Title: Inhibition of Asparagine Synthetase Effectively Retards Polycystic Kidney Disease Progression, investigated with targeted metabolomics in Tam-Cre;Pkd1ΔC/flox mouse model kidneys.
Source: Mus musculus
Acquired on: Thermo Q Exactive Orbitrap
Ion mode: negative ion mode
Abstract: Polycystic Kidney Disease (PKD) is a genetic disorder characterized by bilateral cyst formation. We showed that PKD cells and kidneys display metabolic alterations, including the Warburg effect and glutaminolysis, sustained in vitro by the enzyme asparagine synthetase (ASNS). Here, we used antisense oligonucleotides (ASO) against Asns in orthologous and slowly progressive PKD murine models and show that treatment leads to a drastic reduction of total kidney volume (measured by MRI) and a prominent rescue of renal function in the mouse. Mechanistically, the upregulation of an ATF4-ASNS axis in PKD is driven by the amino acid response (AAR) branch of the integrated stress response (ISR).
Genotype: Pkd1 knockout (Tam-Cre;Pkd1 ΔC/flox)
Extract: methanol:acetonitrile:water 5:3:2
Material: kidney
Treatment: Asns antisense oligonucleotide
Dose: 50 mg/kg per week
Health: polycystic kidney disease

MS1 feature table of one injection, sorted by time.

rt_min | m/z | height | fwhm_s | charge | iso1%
1.96 | 582.378 | 6.8e5 | 3 | 1 | 39
1.96 | 597.305 | 3.5e5 | 2 | - | -
1.96 | 249.113 | 1.4e5 | 1 | - | -
1.96 | 664.420 | 1.3e5 | 3 | - | -
1.96 | 522.284 | 1.3e5 | 2 | - | -
1.96 | 528.284 | 7.9e4 | 1 | - | -
1.97 | 462.299 | 6.2e5 | 3 | 1 | 25
1.97 | 138.020 | 3.6e5 | 2 | - | -
1.97 | 432.221 | 1.8e5 | 1 | - | -
1.97 | 528.273 | 1.7e5 | 1 | - | -
1.97 | 401.218 | 1.3e5 | 2 | - | -
1.97 | 255.160 | 1.2e5 | 5 | - | -
1.97 | 417.229 | 1.2e5 | 2 | - | -
1.97 | 762.584 | 1.2e5 | 4 | - | -
1.97 | 617.391 | 1.1e5 | 1 | - | -
1.97 | 117.019 | 8.0e4 | 3 | - | -
1.97 | 405.141 | 1.7e5 | 2 | - | -
1.97 | 689.397 | 1.6e5 | 2 | 1 | 46
1.97 | 317.216 | 1.3e5 | 2 | - | -
1.97 | 373.203 | 1.3e5 | 2 | - | -
1.97 | 635.511 | 8.0e4 | 1 | - | -
1.97 | 225.113 | 6.6e4 | 4 | - | -
1.97 | 76.304 | 6.4e4 | 1 | - | -
1.97 | 601.323 | 6.9e5 | 1 | 1 | 30
1.97 | 222.121 | 6.3e5 | 7 | 1 | 16
1.97 | 329.176 | 2.0e5 | 2 | - | -
1.97 | 256.192 | 1.1e5 | 1 | - | -
1.97 | 341.179 | 8.1e4 | 1 | - | -
1.97 | 401.182 | 6.7e4 | 5 | - | -
1.98 | 106.041 | 7.5e5 | 1 | - | -
1.98 | 329.197 | 2.9e5 | 2 | - | -
1.98 | 425.109 | 2.3e5 | 1 | - | -
1.98 | 393.172 | 1.8e5 | 1 | - | -
1.98 | 332.174 | 1.5e5 | 3 | 2 | 30
1.98 | 557.288 | 1.2e5 | 2 | - | -
1.98 | 759.566 | 7.2e4 | 7 | - | -
1.98 | 375.277 | 6.9e4 | 2 | - | -
1.98 | 124.052 | 6.6e4 | 3 | - | -
1.98 | 362.237 | 3.3e5 | 1 | - | -
1.98 | 150.002 | 3.3e5 | 2 | - | -
